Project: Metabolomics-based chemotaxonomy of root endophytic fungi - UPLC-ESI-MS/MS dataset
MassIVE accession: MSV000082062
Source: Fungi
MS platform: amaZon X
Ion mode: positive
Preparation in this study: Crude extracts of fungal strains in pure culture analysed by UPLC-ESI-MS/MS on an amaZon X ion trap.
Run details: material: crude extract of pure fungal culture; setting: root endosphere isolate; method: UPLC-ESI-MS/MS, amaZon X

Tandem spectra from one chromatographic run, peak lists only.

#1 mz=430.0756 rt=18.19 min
226.897 / 11
239.933 / 11
292.008 / 20
310.009 / 100
310.987 / 26
384.100 / 13
401.712 / 11
402.138 / 12
402.476 / 13
405.308 / 10

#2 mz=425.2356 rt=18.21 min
269.022 / 14
309.972 / 100
310.992 / 18
337.988 / 10
383.988 / 32
400.866 / 11
401.919 / 32
402.666 / 28
403.300 / 25
419.804 / 18

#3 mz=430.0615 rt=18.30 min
239.946 / 20
310.006 / 100
365.996 / 19
366.915 / 15
402.265 / 24
402.995 / 23
404.303 / 26
406.677 / 26
413.020 / 25
422.085 / 18

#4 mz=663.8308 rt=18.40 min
334.059 / 4
495.139 / 22
496.086 / 11
549.204 / 5
551.196 / 83
552.180 / 35
607.303 / 100
608.313 / 20
647.399 / 11
648.393 / 7

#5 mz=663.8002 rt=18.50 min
495.113 / 29
496.134 / 15
551.224 / 58
552.193 / 24
607.308 / 100
608.328 / 23
647.351 / 3

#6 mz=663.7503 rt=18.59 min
495.129 / 26
496.092 / 10
551.188 / 74
552.187 / 18
607.336 / 100
608.016 / 5
608.243 / 26
647.294 / 7
648.432 / 6

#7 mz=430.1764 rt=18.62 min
293.990 / 7
309.994 / 100
366.022 / 7
384.000 / 37
392.469 / 12
401.914 / 12
403.396 / 18
403.961 / 15
406.206 / 16
412.080 / 8

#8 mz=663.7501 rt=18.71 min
334.141 / 4
495.145 / 47
496.099 / 13
551.188 / 100
552.307 / 17
607.325 / 94
608.244 / 23
608.520 / 19
647.213 / 7
648.226 / 10

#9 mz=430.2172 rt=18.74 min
225.921 / 10
268.020 / 9
308.105 / 14
309.977 / 100
380.961 / 12
401.964 / 12
403.080 / 36
403.454 / 9
406.022 / 11
407.961 / 9

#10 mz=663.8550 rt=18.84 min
495.103 / 22
496.133 / 25
551.219 / 100
552.153 / 24
552.400 / 9
565.616 / 4
607.330 / 98
608.362 / 24
638.491 / 6
647.477 / 6

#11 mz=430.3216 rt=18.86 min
240.050 / 21
291.899 / 12
309.966 / 100
310.940 / 18
385.066 / 25
401.751 / 12
402.753 / 19
403.066 / 28
404.915 / 12
406.862 / 14

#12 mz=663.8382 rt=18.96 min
495.185 / 41
496.077 / 12
549.127 / 5
551.200 / 100
552.227 / 35
607.290 / 80
608.257 / 34
635.713 / 7
636.261 / 6
647.445 / 13

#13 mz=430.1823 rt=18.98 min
309.992 / 100
311.041 / 13
333.915 / 12
365.942 / 17
383.987 / 13
385.012 / 45
402.425 / 13
403.465 / 19
409.334 / 13
422.242 / 12

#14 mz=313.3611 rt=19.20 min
109.024 / 17
123.132 / 28
125.034 / 26
137.057 / 12
180.053 / 13
186.990 / 10
239.128 / 25
257.119 / 100
277.272 / 14
295.888 / 12

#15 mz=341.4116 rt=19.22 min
111.109 / 52
123.084 / 100
136.960 / 70
139.021 / 47
198.959 / 77
249.209 / 64
267.100 / 65
284.841 / 81
285.277 / 66
285.964 / 45
